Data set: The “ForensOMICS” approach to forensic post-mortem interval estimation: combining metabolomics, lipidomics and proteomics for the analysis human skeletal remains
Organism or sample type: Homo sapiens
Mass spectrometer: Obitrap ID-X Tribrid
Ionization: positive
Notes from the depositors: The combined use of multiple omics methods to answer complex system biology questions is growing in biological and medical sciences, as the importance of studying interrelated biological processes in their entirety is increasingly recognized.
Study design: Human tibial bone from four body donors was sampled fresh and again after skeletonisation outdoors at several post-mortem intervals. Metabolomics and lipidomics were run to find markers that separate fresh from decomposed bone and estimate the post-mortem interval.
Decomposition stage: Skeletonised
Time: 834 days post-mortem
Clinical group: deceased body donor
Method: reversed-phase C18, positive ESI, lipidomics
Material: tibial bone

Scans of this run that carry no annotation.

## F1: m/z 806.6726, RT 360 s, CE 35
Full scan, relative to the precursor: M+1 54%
mz 199.181 abund 27 | mz 227.175 abund 20 | mz 245.186 abund 100 | mz 358.271 abund 17 | mz 489.443 abund 66 | mz 517.438 abund 64 | mz 535.448 abund 21 | mz 648.533 abund 64
mz 733.621 abund 19 | mz 761.617 abund 47

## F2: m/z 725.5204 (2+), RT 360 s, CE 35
mz 133.086 abund 46 | mz 134.089 abund 12 | mz 173.463 abund 100 | mz 177.112 abund 28 | mz 221.138 abund 9 | mz 221.640 abund 8 | mz 244.156 abund 7 | mz 341.341 abund 8
mz 718.013 abund 7 | mz 1170.848 abund 7

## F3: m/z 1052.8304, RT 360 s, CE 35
mz 109.102 abund 3 | mz 133.086 abund 15 | mz 146.882 abund 3 | mz 205.069 abund 4 | mz 227.175 abund 10 | mz 246.895 abund 4 | mz 371.995 abund 5 | mz 457.388 abund 5
mz 549.499 abund 57 | mz 874.734 abund 100

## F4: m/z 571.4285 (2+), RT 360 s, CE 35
mz 117.091 abund 6 | mz 133.086 abund 49 | mz 134.089 abund 11 | mz 173.462 abund 100 | mz 177.112 abund 14 | mz 371.227 abund 9 | mz 372.230 abund 9 | mz 376.025 abund 6
mz 555.437 abund 16 | mz 573.358 abund 11

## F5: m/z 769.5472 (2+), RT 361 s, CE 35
mz 133.086 abund 100 | mz 173.459 abund 51 | mz 177.112 abund 44 | mz 199.125 abund 11 | mz 221.138 abund 27 | mz 283.175 abund 12 | mz 341.342 abund 16 | mz 670.513 abund 19
mz 960.594 abund 10 | mz 1301.935 abund 11

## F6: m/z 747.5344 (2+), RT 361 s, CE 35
mz 133.086 abund 100 | mz 134.089 abund 17 | mz 173.457 abund 99 | mz 173.466 abund 53 | mz 177.112 abund 37 | mz 217.155 abund 23 | mz 341.342 abund 19 | mz 532.455 abund 30
mz 649.536 abund 26 | mz 731.539 abund 28

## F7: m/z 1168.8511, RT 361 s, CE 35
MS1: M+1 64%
mz 133.086 abund 100 | mz 177.112 abund 56 | mz 202.857 abund 52 | mz 227.816 abund 51 | mz 271.048 abund 53 | mz 271.923 abund 54 | mz 331.034 abund 50 | mz 470.712 abund 55
mz 471.729 abund 61 | mz 657.402 abund 67

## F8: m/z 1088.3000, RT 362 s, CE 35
mz 132.974 abund 61 | mz 175.833 abund 65 | mz 212.850 abund 88 | mz 290.104 abund 88 | mz 828.367 abund 100

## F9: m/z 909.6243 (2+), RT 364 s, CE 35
mz 173.456 abund 80 | mz 173.465 abund 100 | mz 475.263 abund 15 | mz 686.898 abund 15 | mz 707.890 abund 17 | mz 892.686 abund 16 | mz 944.869 abund 15 | mz 1107.061 abund 17
mz 1400.747 abund 15 | mz 1491.653 abund 16

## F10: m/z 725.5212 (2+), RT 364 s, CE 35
mz 131.070 abund 12 | mz 133.086 abund 100 | mz 173.462 abund 69 | mz 177.112 abund 45 | mz 199.125 abund 16 | mz 221.138 abund 41 | mz 341.342 abund 17 | mz 353.217 abund 12
mz 960.594 abund 13 | mz 1212.874 abund 9

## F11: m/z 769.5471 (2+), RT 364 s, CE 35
mz 133.086 abund 100 | mz 173.463 abund 90 | mz 177.112 abund 52 | mz 221.138 abund 19 | mz 341.341 abund 10 | mz 458.361 abund 11 | mz 571.443 abund 26 | mz 670.513 abund 45
mz 761.540 abund 11 | mz 1257.918 abund 10

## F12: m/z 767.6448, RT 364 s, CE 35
mz 86.096 abund 61 | mz 217.154 abund 100 | mz 218.158 abund 28 | mz 477.442 abund 25 | mz 478.445 abund 55 | mz 505.437 abund 27 | mz 506.440 abund 46 | mz 623.519 abund 72
mz 694.593 abund 34 | mz 722.588 abund 65

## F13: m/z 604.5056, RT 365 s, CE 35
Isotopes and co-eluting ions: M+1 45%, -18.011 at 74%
mz 89.060 abund 1 | mz 102.868 abund 1 | mz 105.070 abund 1 | mz 123.117 abund 1 | mz 177.127 abund 1 | mz 209.779 abund 1 | mz 242.177 abund 1 | mz 487.498 abund 1
mz 586.493 abund 2 | mz 604.505 abund 100

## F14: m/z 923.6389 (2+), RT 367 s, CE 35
mz 173.461 abund 100 | mz 177.112 abund 11 | mz 240.922 abund 8 | mz 451.306 abund 8 | mz 507.793 abund 9 | mz 929.387 abund 8 | mz 1566.284 abund 9 | mz 1722.068 abund 9
mz 1726.745 abund 10 | mz 1795.691 abund 9

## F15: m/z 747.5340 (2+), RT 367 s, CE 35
mz 133.086 abund 70 | mz 173.457 abund 100 | mz 173.467 abund 40 | mz 177.112 abund 16 | mz 217.155 abund 11 | mz 221.139 abund 15 | mz 366.760 abund 10 | mz 701.426 abund 10
mz 784.583 abund 10 | mz 1206.654 abund 11

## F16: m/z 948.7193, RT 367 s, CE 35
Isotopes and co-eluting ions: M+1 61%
mz 95.014 abund 36 | mz 119.833 abund 43 | mz 133.086 abund 95 | mz 167.064 abund 57 | mz 177.113 abund 100 | mz 196.221 abund 69 | mz 213.184 abund 64 | mz 337.651 abund 66
mz 359.036 abund 68 | mz 639.640 abund 76

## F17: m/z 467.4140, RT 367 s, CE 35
mz 76.930 abund 71 | mz 89.060 abund 100 | mz 133.086 abund 77 | mz 213.127 abund 61 | mz 239.150 abund 65 | mz 334.304 abund 62 | mz 371.904 abund 69 | mz 417.206 abund 72
mz 422.356 abund 95 | mz 446.865 abund 65

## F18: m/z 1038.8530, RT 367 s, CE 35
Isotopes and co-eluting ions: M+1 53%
mz 100.112 abund 58 | mz 227.175 abund 11 | mz 378.386 abund 8 | mz 549.500 abund 32 | mz 550.502 abund 53 | mz 704.984 abund 9 | mz 779.317 abund 9 | mz 874.732 abund 10
mz 875.738 abund 100 | mz 930.170 abund 9

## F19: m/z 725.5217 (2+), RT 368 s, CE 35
mz 133.086 abund 100 | mz 173.459 abund 99 | mz 177.112 abund 46 | mz 199.125 abund 12 | mz 221.138 abund 35 | mz 353.219 abund 11 | mz 385.369 abund 15 | mz 717.508 abund 18
mz 725.521 abund 19 | mz 1037.776 abund 11

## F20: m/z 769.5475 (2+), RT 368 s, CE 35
mz 133.086 abund 99 | mz 134.089 abund 12 | mz 173.460 abund 100 | mz 177.112 abund 58 | mz 221.138 abund 22 | mz 265.165 abund 13 | mz 309.190 abund 12 | mz 341.342 abund 15
mz 761.032 abund 17 | mz 1004.616 abund 15

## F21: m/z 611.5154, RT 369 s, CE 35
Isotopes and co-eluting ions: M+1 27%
mz 89.060 abund 1 | mz 173.458 abund 3 | mz 173.467 abund 1 | mz 611.514 abund 100

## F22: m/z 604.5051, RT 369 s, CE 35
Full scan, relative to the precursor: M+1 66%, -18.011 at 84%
mz 95.085 abund 1 | mz 104.983 abund 1 | mz 105.070 abund 1 | mz 137.996 abund 1 | mz 161.131 abund 1 | mz 177.127 abund 2 | mz 207.102 abund 1 | mz 301.145 abund 1
mz 586.492 abund 2 | mz 604.505 abund 100

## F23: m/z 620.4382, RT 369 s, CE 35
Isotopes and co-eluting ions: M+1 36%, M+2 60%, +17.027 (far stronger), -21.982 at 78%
mz 89.060 abund 25 | mz 121.065 abund 13 | mz 133.086 abund 21 | mz 165.091 abund 13 | mz 227.201 abund 20 | mz 277.217 abund 17 | mz 515.364 abund 27 | mz 575.548 abund 14
mz 603.413 abund 25 | mz 620.441 abund 100

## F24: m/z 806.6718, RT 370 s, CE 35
mz 89.060 abund 32 | mz 184.073 abund 33 | mz 227.175 abund 33 | mz 245.186 abund 100 | mz 284.059 abund 24 | mz 358.272 abund 26 | mz 489.444 abund 51 | mz 517.439 abund 43
mz 648.531 abund 90 | mz 761.616 abund 32

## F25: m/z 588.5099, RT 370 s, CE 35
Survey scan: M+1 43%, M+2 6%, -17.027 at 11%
mz 570.497 abund 2 | mz 588.510 abund 100

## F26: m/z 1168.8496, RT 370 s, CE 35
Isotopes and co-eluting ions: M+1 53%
mz 122.891 abund 42 | mz 133.086 abund 100 | mz 350.651 abund 40 | mz 490.511 abund 48 | mz 521.955 abund 48

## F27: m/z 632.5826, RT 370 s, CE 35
mz 98.132 abund 38 | mz 105.070 abund 100 | mz 108.106 abund 43 | mz 201.851 abund 42 | mz 250.252 abund 43 | mz 304.100 abund 42 | mz 343.347 abund 39 | mz 461.407 abund 38
mz 569.513 abund 62 | mz 587.525 abund 46

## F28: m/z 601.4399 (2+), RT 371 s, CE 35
mz 133.086 abund 40 | mz 173.458 abund 100 | mz 173.467 abund 28 | mz 177.112 abund 16 | mz 199.125 abund 9 | mz 221.139 abund 9 | mz 417.260 abund 12 | mz 526.536 abund 19
mz 585.447 abund 10 | mz 603.413 abund 9

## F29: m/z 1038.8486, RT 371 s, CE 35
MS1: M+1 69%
mz 100.112 abund 62 | mz 199.180 abund 11 | mz 205.822 abund 10 | mz 377.774 abund 11 | mz 441.426 abund 9 | mz 534.419 abund 10 | mz 549.500 abund 77 | mz 568.040 abund 9
mz 783.620 abund 9 | mz 874.734 abund 100

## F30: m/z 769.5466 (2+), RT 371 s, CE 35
mz 133.086 abund 72 | mz 173.461 abund 100 | mz 177.112 abund 43 | mz 221.138 abund 29 | mz 341.342 abund 18 | mz 353.217 abund 10 | mz 1153.537 abund 9 | mz 1168.859 abund 10
mz 1213.870 abund 10 | mz 1300.924 abund 10

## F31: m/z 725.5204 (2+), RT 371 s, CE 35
mz 133.086 abund 75 | mz 134.089 abund 10 | mz 173.462 abund 100 | mz 177.112 abund 36 | mz 199.125 abund 11 | mz 221.138 abund 14 | mz 353.218 abund 10 | mz 594.535 abund 9
mz 617.379 abund 8 | mz 717.506 abund 10

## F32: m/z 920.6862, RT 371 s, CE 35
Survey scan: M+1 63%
mz 123.860 abund 47 | mz 133.086 abund 100 | mz 223.279 abund 56 | mz 234.164 abund 59 | mz 240.233 abund 53 | mz 425.405 abund 71 | mz 546.664 abund 56 | mz 729.698 abund 83
mz 733.128 abund 64 | mz 904.663 abund 60

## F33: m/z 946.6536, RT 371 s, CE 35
mz 106.094 abund 44 | mz 119.074 abund 45 | mz 133.086 abund 100 | mz 143.047 abund 42 | mz 169.071 abund 50 | mz 221.139 abund 68 | mz 269.727 abund 62 | mz 421.714 abund 60
mz 532.064 abund 69 | mz 605.241 abund 61

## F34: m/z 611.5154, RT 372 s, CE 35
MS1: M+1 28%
mz 173.463 abund 3 | mz 611.515 abund 100

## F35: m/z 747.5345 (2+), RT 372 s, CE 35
mz 133.086 abund 86 | mz 134.089 abund 19 | mz 173.458 abund 100 | mz 173.467 abund 15 | mz 177.112 abund 30 | mz 221.138 abund 10 | mz 731.545 abund 20 | mz 749.036 abund 15
mz 749.535 abund 16 | mz 833.610 abund 9

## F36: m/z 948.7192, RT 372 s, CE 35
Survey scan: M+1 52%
mz 123.143 abund 26 | mz 127.129 abund 24 | mz 133.086 abund 100 | mz 177.112 abund 33 | mz 178.115 abund 33 | mz 194.765 abund 33 | mz 278.926 abund 33 | mz 281.754 abund 33
mz 297.296 abund 31 | mz 439.055 abund 30

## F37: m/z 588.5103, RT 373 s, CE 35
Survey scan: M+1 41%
mz 570.500 abund 2 | mz 588.510 abund 100

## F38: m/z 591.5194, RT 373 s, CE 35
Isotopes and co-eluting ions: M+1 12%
mz 147.357 abund 1 | mz 173.457 abund 2 | mz 573.509 abund 2 | mz 591.519 abund 100

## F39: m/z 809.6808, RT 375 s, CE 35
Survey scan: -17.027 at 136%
mz 87.100 abund 56 | mz 231.170 abund 100 | mz 232.174 abund 81 | mz 532.455 abund 46 | mz 533.459 abund 67 | mz 534.461 abund 66 | mz 664.554 abund 56 | mz 665.558 abund 73
mz 736.627 abund 65 | mz 764.624 abund 80

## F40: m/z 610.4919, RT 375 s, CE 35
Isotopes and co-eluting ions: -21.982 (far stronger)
mz 89.045 abund 50 | mz 89.060 abund 100 | mz 94.087 abund 57 | mz 171.835 abund 55 | mz 180.863 abund 50 | mz 210.220 abund 54 | mz 311.293 abund 57 | mz 312.298 abund 57

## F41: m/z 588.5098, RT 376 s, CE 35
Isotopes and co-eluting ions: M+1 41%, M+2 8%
mz 570.499 abund 2 | mz 588.510 abund 100

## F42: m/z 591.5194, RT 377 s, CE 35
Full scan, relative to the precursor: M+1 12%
mz 556.484 abund 1 | mz 573.509 abund 2 | mz 591.519 abund 100

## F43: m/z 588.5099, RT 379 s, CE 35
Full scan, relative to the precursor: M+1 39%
mz 570.499 abund 2 | mz 588.510 abund 100

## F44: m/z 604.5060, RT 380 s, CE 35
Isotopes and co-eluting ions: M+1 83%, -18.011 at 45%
mz 89.123 abund 1 | mz 105.070 abund 1 | mz 400.722 abund 1 | mz 414.378 abund 1 | mz 424.752 abund 1 | mz 482.471 abund 1 | mz 586.492 abund 1 | mz 604.507 abund 100

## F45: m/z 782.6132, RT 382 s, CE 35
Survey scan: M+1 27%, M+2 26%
mz 86.096 abund 19 | mz 165.054 abund 12 | mz 184.073 abund 10 | mz 231.170 abund 15 | mz 232.173 abund 9 | mz 506.440 abund 10 | mz 511.453 abund 10 | mz 529.462 abund 100
mz 624.521 abund 10 | mz 737.607 abund 11

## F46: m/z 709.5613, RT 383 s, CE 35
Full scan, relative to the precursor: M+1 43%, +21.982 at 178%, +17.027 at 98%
mz 137.061 abund 18 | mz 161.061 abund 51 | mz 496.273 abund 11 | mz 501.471 abund 37 | mz 525.471 abund 100 | mz 552.337 abund 6 | mz 567.481 abund 17 | mz 608.399 abund 12
mz 641.518 abund 7 | mz 664.464 abund 12

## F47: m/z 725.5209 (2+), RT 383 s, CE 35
mz 133.086 abund 34 | mz 146.981 abund 13 | mz 161.060 abund 17 | mz 173.463 abund 43 | mz 177.112 abund 15 | mz 501.467 abund 35 | mz 525.467 abund 82 | mz 542.490 abund 100
mz 543.493 abund 21 | mz 666.483 abund 73

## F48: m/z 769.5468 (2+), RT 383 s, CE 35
mz 133.086 abund 100 | mz 147.344 abund 17 | mz 147.354 abund 19 | mz 147.364 abund 32 | mz 147.373 abund 19 | mz 173.456 abund 38 | mz 173.466 abund 39 | mz 177.112 abund 36
mz 341.343 abund 18 | mz 1124.817 abund 15

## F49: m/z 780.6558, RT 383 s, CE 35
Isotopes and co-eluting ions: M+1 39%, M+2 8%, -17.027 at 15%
mz 86.096 abund 70 | mz 213.160 abund 13 | mz 231.170 abund 100 | mz 477.442 abund 45 | mz 505.437 abund 40 | mz 523.448 abund 14 | mz 622.517 abund 41 | mz 636.532 abund 14
mz 650.538 abund 13 | mz 735.603 abund 35

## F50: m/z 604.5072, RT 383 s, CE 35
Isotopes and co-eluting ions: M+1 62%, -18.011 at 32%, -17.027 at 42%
mz 98.929 abund 1 | mz 156.174 abund 1 | mz 207.102 abund 1 | mz 225.116 abund 1 | mz 553.178 abund 1 | mz 586.492 abund 1 | mz 604.507 abund 100

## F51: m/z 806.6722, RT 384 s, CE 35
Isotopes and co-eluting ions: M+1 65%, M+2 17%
mz 231.170 abund 100 | mz 344.255 abund 18 | mz 503.458 abund 48 | mz 531.452 abund 65 | mz 548.479 abund 10 | mz 549.463 abund 19 | mz 648.531 abund 50 | mz 662.547 abund 21
mz 733.620 abund 25 | mz 761.615 abund 52

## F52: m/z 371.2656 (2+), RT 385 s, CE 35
mz 147.355 abund 17 | mz 173.458 abund 26 | mz 180.957 abund 13 | mz 198.968 abund 30 | mz 240.031 abund 12 | mz 264.268 abund 20 | mz 362.260 abund 71 | mz 362.761 abund 23
mz 371.265 abund 100 | mz 540.445 abund 13

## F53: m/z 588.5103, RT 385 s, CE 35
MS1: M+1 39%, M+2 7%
mz 570.499 abund 1 | mz 588.510 abund 100

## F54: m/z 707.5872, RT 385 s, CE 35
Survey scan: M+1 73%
mz 86.097 abund 12 | mz 125.001 abund 9 | mz 127.005 abund 6 | mz 184.075 abund 100 | mz 185.078 abund 38 | mz 186.079 abund 57 | mz 187.082 abund 17 | mz 424.102 abund 4
mz 694.900 abund 3 | mz 707.594 abund 6

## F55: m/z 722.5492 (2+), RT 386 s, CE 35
mz 162.075 abund 10 | mz 173.462 abund 14 | mz 184.073 abund 43 | mz 280.262 abund 11 | mz 502.496 abund 26 | mz 520.506 abund 14 | mz 682.444 abund 12 | mz 693.007 abund 19
mz 722.544 abund 100 | mz 865.507 abund 20

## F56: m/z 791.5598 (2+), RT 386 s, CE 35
mz 173.457 abund 12 | mz 245.185 abund 9 | mz 504.458 abund 5 | mz 532.454 abund 5 | mz 542.491 abund 46 | mz 604.538 abund 36 | mz 663.550 abund 7 | mz 666.484 abund 37
mz 725.557 abund 100 | mz 776.634 abund 10

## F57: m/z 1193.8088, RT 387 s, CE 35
mz 120.081 abund 12 | mz 203.106 abund 24 | mz 259.169 abund 100 | mz 260.173 abund 28 | mz 625.496 abund 8 | mz 696.529 abund 8 | mz 725.553 abund 7 | mz 771.597 abund 8
mz 789.609 abund 7 | mz 1193.808 abund 17

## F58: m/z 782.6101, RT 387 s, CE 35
mz 86.096 abund 9 | mz 184.073 abund 100 | mz 186.843 abund 6 | mz 326.118 abund 6 | mz 452.664 abund 7 | mz 472.224 abund 6 | mz 529.463 abund 16 | mz 549.268 abund 7
mz 666.485 abund 12 | mz 725.554 abund 8

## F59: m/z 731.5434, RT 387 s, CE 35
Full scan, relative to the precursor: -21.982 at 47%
mz 89.060 abund 2 | mz 103.039 abund 1 | mz 133.086 abund 1 | mz 184.074 abund 2 | mz 231.732 abund 1 | mz 323.993 abund 1 | mz 497.220 abund 1 | mz 598.505 abund 1
mz 727.521 abund 1 | mz 731.544 abund 100

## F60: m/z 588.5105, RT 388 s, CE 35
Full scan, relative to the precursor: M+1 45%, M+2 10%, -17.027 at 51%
mz 95.085 abund 1 | mz 570.500 abund 2 | mz 588.510 abund 100

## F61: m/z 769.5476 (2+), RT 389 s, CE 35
mz 133.086 abund 100 | mz 173.456 abund 17 | mz 173.465 abund 22 | mz 177.112 abund 48 | mz 199.125 abund 11 | mz 221.138 abund 20 | mz 341.342 abund 16 | mz 385.368 abund 11
mz 769.549 abund 18 | mz 1213.882 abund 11

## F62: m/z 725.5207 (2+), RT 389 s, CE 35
mz 133.086 abund 28 | mz 146.982 abund 14 | mz 173.455 abund 27 | mz 173.465 abund 41 | mz 501.467 abund 15 | mz 525.467 abund 29 | mz 542.491 abund 21 | mz 543.494 abund 100
mz 667.487 abund 96 | mz 727.566 abund 14

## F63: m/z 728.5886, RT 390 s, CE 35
mz 86.097 abund 9 | mz 89.060 abund 3 | mz 104.107 abund 2 | mz 125.001 abund 6 | mz 133.087 abund 2 | mz 184.075 abund 100 | mz 712.562 abund 1

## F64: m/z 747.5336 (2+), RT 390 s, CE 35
mz 133.086 abund 100 | mz 173.454 abund 16 | mz 173.463 abund 73 | mz 177.112 abund 42 | mz 199.125 abund 14 | mz 221.138 abund 12 | mz 730.539 abund 23 | mz 739.022 abund 15
mz 739.527 abund 14 | mz 1168.854 abund 13

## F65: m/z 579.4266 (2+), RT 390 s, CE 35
mz 133.086 abund 78 | mz 173.460 abund 100 | mz 177.112 abund 39 | mz 199.126 abund 14 | mz 221.138 abund 27 | mz 313.309 abund 8 | mz 353.219 abund 11 | mz 570.905 abund 11
mz 723.434 abund 11 | mz 920.688 abund 13

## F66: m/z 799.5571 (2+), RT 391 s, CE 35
mz 133.086 abund 58 | mz 173.458 abund 100 | mz 173.468 abund 16 | mz 177.112 abund 33 | mz 313.311 abund 18 | mz 572.450 abund 22 | mz 573.451 abund 26 | mz 685.535 abund 18
mz 686.536 abund 71 | mz 769.605 abund 14

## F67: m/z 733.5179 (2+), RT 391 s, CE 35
mz 133.086 abund 100 | mz 147.357 abund 31 | mz 147.368 abund 20 | mz 173.457 abund 47 | mz 173.466 abund 33 | mz 175.096 abund 17 | mz 177.112 abund 76 | mz 184.073 abund 22
mz 199.125 abund 22 | mz 313.310 abund 21

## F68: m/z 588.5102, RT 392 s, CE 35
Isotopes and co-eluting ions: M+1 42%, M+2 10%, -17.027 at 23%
mz 570.499 abund 2 | mz 588.509 abund 100

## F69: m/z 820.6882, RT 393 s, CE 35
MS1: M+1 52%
mz 199.180 abund 14 | mz 227.175 abund 16 | mz 245.186 abund 100 | mz 358.270 abund 17 | mz 503.457 abund 34 | mz 531.452 abund 62 | mz 549.462 abund 17 | mz 662.546 abund 58
mz 747.635 abund 24 | mz 775.630 abund 41

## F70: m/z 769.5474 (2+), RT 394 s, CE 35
mz 133.086 abund 100 | mz 173.454 abund 17 | mz 173.464 abund 53 | mz 177.112 abund 52 | mz 199.125 abund 11 | mz 221.138 abund 25 | mz 341.341 abund 13 | mz 353.218 abund 10
mz 385.368 abund 13 | mz 769.544 abund 17

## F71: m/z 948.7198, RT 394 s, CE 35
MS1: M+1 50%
mz 133.086 abund 100 | mz 221.912 abund 36 | mz 341.342 abund 35 | mz 475.140 abund 39 | mz 588.693 abund 38 | mz 627.725 abund 41 | mz 678.150 abund 38 | mz 763.115 abund 40
mz 891.038 abund 39 | mz 932.692 abund 80

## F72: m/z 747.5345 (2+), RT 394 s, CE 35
mz 133.086 abund 91 | mz 134.089 abund 21 | mz 173.455 abund 33 | mz 173.464 abund 100 | mz 177.112 abund 36 | mz 245.186 abund 60 | mz 477.442 abund 40 | mz 505.437 abund 41
mz 636.530 abund 29 | mz 731.539 abund 28

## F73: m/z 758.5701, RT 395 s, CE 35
mz 86.096 abund 4 | mz 106.887 abund 2 | mz 109.101 abund 2 | mz 125.000 abund 2 | mz 184.073 abund 100 | mz 283.263 abund 4 | mz 436.795 abund 3 | mz 495.766 abund 4
mz 758.573 abund 18

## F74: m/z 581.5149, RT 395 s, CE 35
mz 87.044 abund 49 | mz 89.060 abund 100 | mz 101.896 abund 35 | mz 175.147 abund 34 | mz 243.063 abund 37 | mz 292.777 abund 37 | mz 304.029 abund 37 | mz 306.800 abund 40

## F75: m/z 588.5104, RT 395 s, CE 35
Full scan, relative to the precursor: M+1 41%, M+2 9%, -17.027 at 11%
mz 570.499 abund 2 | mz 588.510 abund 100

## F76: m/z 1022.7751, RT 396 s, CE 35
mz 190.814 abund 76 | mz 267.230 abund 73 | mz 372.426 abund 74 | mz 717.566 abund 83 | mz 977.752 abund 100 | mz 1001.693 abund 80

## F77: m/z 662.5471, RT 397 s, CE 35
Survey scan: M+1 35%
mz 81.070 abund 1 | mz 264.268 abund 4 | mz 265.272 abund 2 | mz 503.502 abund 5 | mz 521.512 abund 7 | mz 542.459 abund 1 | mz 560.468 abund 1 | mz 602.489 abund 100
mz 644.598 abund 2

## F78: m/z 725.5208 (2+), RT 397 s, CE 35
mz 133.086 abund 100 | mz 134.089 abund 25 | mz 173.457 abund 95 | mz 173.466 abund 59 | mz 177.112 abund 44 | mz 178.115 abund 17 | mz 667.486 abund 23 | mz 718.009 abund 22
mz 727.025 abund 36 | mz 1126.830 abund 20

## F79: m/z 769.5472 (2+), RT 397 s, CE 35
mz 133.086 abund 100 | mz 173.458 abund 54 | mz 177.112 abund 43 | mz 221.138 abund 28 | mz 353.218 abund 11 | mz 385.368 abund 13 | mz 761.035 abund 15 | mz 761.534 abund 15
mz 769.546 abund 30 | mz 1212.876 abund 12

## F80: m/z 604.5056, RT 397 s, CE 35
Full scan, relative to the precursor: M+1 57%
mz 101.095 abund 2 | mz 109.989 abund 2 | mz 306.030 abund 1 | mz 327.962 abund 1 | mz 329.715 abund 2 | mz 586.493 abund 2 | mz 604.504 abund 100

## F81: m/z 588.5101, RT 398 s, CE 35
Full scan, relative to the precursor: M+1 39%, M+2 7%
mz 570.499 abund 2 | mz 588.510 abund 100

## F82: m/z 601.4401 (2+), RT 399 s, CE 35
mz 117.091 abund 15 | mz 133.086 abund 70 | mz 173.455 abund 24 | mz 173.464 abund 100 | mz 177.112 abund 26 | mz 221.139 abund 11 | mz 366.317 abund 14 | mz 467.217 abund 11
mz 487.372 abund 15 | mz 629.323 abund 11

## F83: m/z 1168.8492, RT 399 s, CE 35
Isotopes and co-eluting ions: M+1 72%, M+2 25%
mz 133.085 abund 100 | mz 179.932 abund 60 | mz 373.185 abund 62 | mz 378.903 abund 57 | mz 552.050 abund 69 | mz 694.134 abund 65 | mz 714.982 abund 73 | mz 732.892 abund 64

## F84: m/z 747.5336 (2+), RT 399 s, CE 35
mz 133.086 abund 100 | mz 134.089 abund 15 | mz 147.335 abund 14 | mz 147.345 abund 17 | mz 147.354 abund 35 | mz 147.365 abund 19 | mz 173.457 abund 59 | mz 173.467 abund 24
mz 177.112 abund 39 | mz 749.036 abund 25

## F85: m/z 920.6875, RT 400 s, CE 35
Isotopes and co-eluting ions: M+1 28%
mz 119.143 abund 41 | mz 133.086 abund 69 | mz 160.927 abund 41 | mz 267.237 abund 39 | mz 353.961 abund 50 | mz 412.403 abund 53 | mz 420.272 abund 45 | mz 657.091 abund 60
mz 894.866 abund 50 | mz 904.664 abund 100

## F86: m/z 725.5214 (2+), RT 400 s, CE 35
mz 133.086 abund 100 | mz 173.456 abund 31 | mz 173.465 abund 36 | mz 177.112 abund 42 | mz 199.125 abund 16 | mz 221.138 abund 38 | mz 265.164 abund 11 | mz 341.341 abund 18
mz 385.369 abund 13 | mz 725.522 abund 15

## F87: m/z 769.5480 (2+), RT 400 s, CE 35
mz 133.086 abund 76 | mz 173.460 abund 100 | mz 177.112 abund 29 | mz 199.125 abund 12 | mz 221.138 abund 25 | mz 341.342 abund 16 | mz 353.217 abund 11 | mz 385.347 abund 26
mz 648.431 abund 14 | mz 769.547 abund 22

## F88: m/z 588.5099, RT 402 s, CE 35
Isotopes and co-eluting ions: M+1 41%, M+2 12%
mz 570.499 abund 2 | mz 588.510 abund 100

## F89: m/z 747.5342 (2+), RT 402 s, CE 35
mz 131.070 abund 11 | mz 133.086 abund 85 | mz 173.458 abund 100 | mz 173.468 abund 22 | mz 177.112 abund 35 | mz 283.175 abund 15 | mz 341.342 abund 12 | mz 731.541 abund 23
mz 749.041 abund 13 | mz 749.522 abund 14

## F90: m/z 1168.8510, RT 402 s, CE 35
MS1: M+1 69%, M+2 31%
mz 133.086 abund 100 | mz 143.826 abund 55 | mz 177.112 abund 61 | mz 211.819 abund 62 | mz 410.448 abund 65 | mz 441.839 abund 67 | mz 540.623 abund 70 | mz 770.207 abund 73
mz 995.388 abund 78 | mz 1099.408 abund 68

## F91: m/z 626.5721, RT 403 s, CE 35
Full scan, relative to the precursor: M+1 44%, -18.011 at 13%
mz 85.101 abund 38 | mz 89.060 abund 100 | mz 97.101 abund 31 | mz 133.086 abund 34 | mz 221.140 abund 35 | mz 283.263 abund 76 | mz 299.258 abund 33 | mz 383.333 abund 58
mz 591.503 abund 34 | mz 626.578 abund 36

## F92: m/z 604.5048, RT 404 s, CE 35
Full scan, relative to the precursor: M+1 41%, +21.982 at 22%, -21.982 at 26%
mz 89.060 abund 2 | mz 95.085 abund 2 | mz 112.025 abund 2 | mz 199.923 abund 2 | mz 211.753 abund 2 | mz 310.905 abund 2 | mz 604.505 abund 100

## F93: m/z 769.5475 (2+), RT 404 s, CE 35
mz 133.086 abund 100 | mz 173.459 abund 74 | mz 177.112 abund 60 | mz 199.125 abund 16 | mz 221.138 abund 30 | mz 265.164 abund 18 | mz 341.342 abund 18 | mz 761.533 abund 12
mz 769.544 abund 20 | mz 1168.848 abund 12

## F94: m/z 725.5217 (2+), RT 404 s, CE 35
mz 133.086 abund 100 | mz 147.354 abund 11 | mz 173.464 abund 22 | mz 177.112 abund 55 | mz 199.125 abund 11 | mz 221.138 abund 23 | mz 341.341 abund 12 | mz 385.368 abund 12
mz 717.007 abund 11 | mz 725.527 abund 13

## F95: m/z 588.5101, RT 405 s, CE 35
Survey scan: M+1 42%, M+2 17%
mz 173.459 abund 2 | mz 570.499 abund 2 | mz 588.510 abund 100

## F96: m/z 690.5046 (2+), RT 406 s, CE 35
mz 121.101 abund 1 | mz 133.086 abund 4 | mz 173.454 abund 1 | mz 173.464 abund 4 | mz 177.112 abund 1 | mz 237.221 abund 2 | mz 282.279 abund 1 | mz 313.273 abund 1
mz 549.487 abund 100 | mz 575.502 abund 2

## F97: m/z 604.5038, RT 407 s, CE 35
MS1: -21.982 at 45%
mz 78.060 abund 2 | mz 105.000 abund 5 | mz 155.197 abund 2 | mz 176.922 abund 2 | mz 217.932 abund 2 | mz 239.210 abund 2 | mz 493.469 abund 2 | mz 544.466 abund 2
mz 559.439 abund 3 | mz 604.504 abund 100

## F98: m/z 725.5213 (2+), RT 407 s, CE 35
mz 133.086 abund 58 | mz 146.982 abund 12 | mz 147.349 abund 10 | mz 147.359 abund 23 | mz 147.369 abund 11 | mz 173.463 abund 40 | mz 177.112 abund 29 | mz 544.506 abund 48
mz 668.499 abund 69 | mz 727.572 abund 100

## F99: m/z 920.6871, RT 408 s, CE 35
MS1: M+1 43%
mz 234.118 abund 85 | mz 357.025 abund 84 | mz 369.035 abund 86 | mz 373.279 abund 91 | mz 434.799 abund 86 | mz 530.732 abund 86 | mz 628.382 abund 100 | mz 800.922 abund 97
mz 868.620 abund 95 | mz 904.518 abund 95

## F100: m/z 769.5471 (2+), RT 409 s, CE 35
mz 131.070 abund 11 | mz 133.086 abund 100 | mz 173.456 abund 15 | mz 173.466 abund 14 | mz 177.112 abund 52 | mz 221.138 abund 25 | mz 341.342 abund 19 | mz 769.546 abund 20
mz 1125.827 abund 12 | mz 1212.876 abund 11

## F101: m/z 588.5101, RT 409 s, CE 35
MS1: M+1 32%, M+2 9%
mz 364.195 abund 1 | mz 419.255 abund 1 | mz 420.256 abund 1 | mz 475.315 abund 1 | mz 476.321 abund 2 | mz 532.382 abund 1 | mz 570.499 abund 2 | mz 588.509 abund 100

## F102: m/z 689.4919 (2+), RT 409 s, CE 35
mz 123.116 abund 1 | mz 133.086 abund 5 | mz 173.461 abund 5 | mz 177.112 abund 3 | mz 221.138 abund 1 | mz 237.221 abund 2 | mz 280.263 abund 1 | mz 313.273 abund 1
mz 549.487 abund 100 | mz 575.502 abund 2

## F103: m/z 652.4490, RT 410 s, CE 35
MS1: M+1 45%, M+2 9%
mz 89.060 abund 2 | mz 133.086 abund 4 | mz 327.078 abund 23 | mz 383.141 abund 30 | mz 439.203 abund 52 | mz 495.266 abund 100 | mz 495.309 abund 3 | mz 551.328 abund 56
mz 607.390 abund 86 | mz 652.449 abund 3

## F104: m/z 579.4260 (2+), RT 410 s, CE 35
mz 133.086 abund 67 | mz 173.462 abund 100 | mz 177.112 abund 40 | mz 221.138 abund 18 | mz 243.152 abund 15 | mz 313.310 abund 12 | mz 317.872 abund 11 | mz 515.531 abund 18
mz 591.357 abund 11 | mz 679.407 abund 13

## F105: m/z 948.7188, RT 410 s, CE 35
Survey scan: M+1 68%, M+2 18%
mz 133.086 abund 78 | mz 140.027 abund 37 | mz 140.955 abund 41 | mz 177.112 abund 67 | mz 242.951 abund 47 | mz 267.977 abund 46 | mz 484.734 abund 50 | mz 779.237 abund 54
mz 932.693 abund 100

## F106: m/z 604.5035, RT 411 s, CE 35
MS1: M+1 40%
mz 95.086 abund 2 | mz 121.064 abund 2 | mz 135.026 abund 2 | mz 153.134 abund 1 | mz 177.127 abund 4 | mz 212.133 abund 2 | mz 321.886 abund 2 | mz 443.055 abund 2
mz 475.316 abund 3 | mz 604.504 abund 100

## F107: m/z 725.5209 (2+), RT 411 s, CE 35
mz 133.086 abund 100 | mz 134.089 abund 11 | mz 173.459 abund 63 | mz 177.112 abund 46 | mz 199.125 abund 10 | mz 221.138 abund 26 | mz 341.342 abund 14 | mz 916.568 abund 10
mz 1125.828 abund 12 | mz 1169.852 abund 11

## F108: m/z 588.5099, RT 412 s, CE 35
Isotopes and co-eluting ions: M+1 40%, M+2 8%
mz 95.085 abund 53 | mz 126.038 abund 39 | mz 263.198 abund 45 | mz 305.296 abund 56 | mz 345.031 abund 41 | mz 393.243 abund 42 | mz 441.324 abund 41 | mz 533.383 abund 49
mz 571.503 abund 100 | mz 571.591 abund 65

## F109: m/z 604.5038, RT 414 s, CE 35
mz 89.060 abund 2 | mz 121.881 abund 2 | mz 207.101 abund 2 | mz 250.808 abund 2 | mz 282.278 abund 2 | mz 331.208 abund 2 | mz 378.654 abund 2 | mz 530.598 abund 2
mz 586.490 abund 3 | mz 604.505 abund 100

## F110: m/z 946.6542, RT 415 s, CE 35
mz 95.855 abund 25 | mz 133.086 abund 100 | mz 145.170 abund 38 | mz 244.152 abund 44 | mz 248.146 abund 51 | mz 258.311 abund 48 | mz 289.777 abund 45 | mz 357.968 abund 45
mz 376.884 abund 47

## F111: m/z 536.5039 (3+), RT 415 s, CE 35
mz 173.462 abund 7 | mz 250.253 abund 9 | mz 262.253 abund 100 | mz 264.269 abund 6 | mz 280.263 abund 14 | mz 299.062 abund 38 | mz 415.037 abund 9 | mz 500.483 abund 10
mz 503.107 abund 10 | mz 518.493 abund 61

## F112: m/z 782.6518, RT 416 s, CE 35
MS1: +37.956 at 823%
mz 177.801 abund 23 | mz 180.078 abund 26 | mz 184.073 abund 32 | mz 326.950 abund 27 | mz 467.373 abund 97 | mz 480.112 abund 29 | mz 484.392 abund 27 | mz 491.373 abund 100
mz 551.187 abund 29 | mz 575.500 abund 34

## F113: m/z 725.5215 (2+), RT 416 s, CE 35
mz 133.086 abund 100 | mz 173.460 abund 87 | mz 177.112 abund 46 | mz 221.138 abund 23 | mz 229.652 abund 9 | mz 341.341 abund 12 | mz 385.369 abund 16 | mz 916.569 abund 9
mz 1125.821 abund 12 | mz 1213.882 abund 9

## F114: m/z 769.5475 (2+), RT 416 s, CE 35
mz 133.086 abund 100 | mz 173.461 abund 70 | mz 177.112 abund 47 | mz 221.138 abund 31 | mz 283.175 abund 11 | mz 341.341 abund 14 | mz 353.217 abund 14 | mz 385.367 abund 10
mz 769.549 abund 19 | mz 1212.877 abund 13

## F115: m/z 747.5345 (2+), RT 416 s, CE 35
mz 133.086 abund 100 | mz 147.360 abund 49 | mz 173.456 abund 41 | mz 173.465 abund 54 | mz 177.112 abund 55 | mz 184.073 abund 56 | mz 377.296 abund 47 | mz 405.291 abund 72
mz 731.540 abund 29 | mz 749.618 abund 43

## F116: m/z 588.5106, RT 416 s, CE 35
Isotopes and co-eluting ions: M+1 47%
mz 173.464 abund 2 | mz 570.499 abund 1 | mz 588.509 abund 100

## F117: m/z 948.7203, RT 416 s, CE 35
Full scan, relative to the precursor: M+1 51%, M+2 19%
mz 101.934 abund 19 | mz 102.884 abund 22 | mz 112.916 abund 23 | mz 133.086 abund 100 | mz 177.112 abund 42 | mz 228.955 abund 28 | mz 396.071 abund 35 | mz 882.020 abund 41
mz 932.699 abund 73

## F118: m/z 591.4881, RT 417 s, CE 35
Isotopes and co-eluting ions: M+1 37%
mz 149.096 abund 3 | mz 163.112 abund 6 | mz 165.091 abund 33 | mz 177.091 abund 4 | mz 191.106 abund 2 | mz 205.122 abund 5 | mz 219.138 abund 2 | mz 429.373 abund 100
mz 543.522 abund 2 | mz 546.432 abund 2
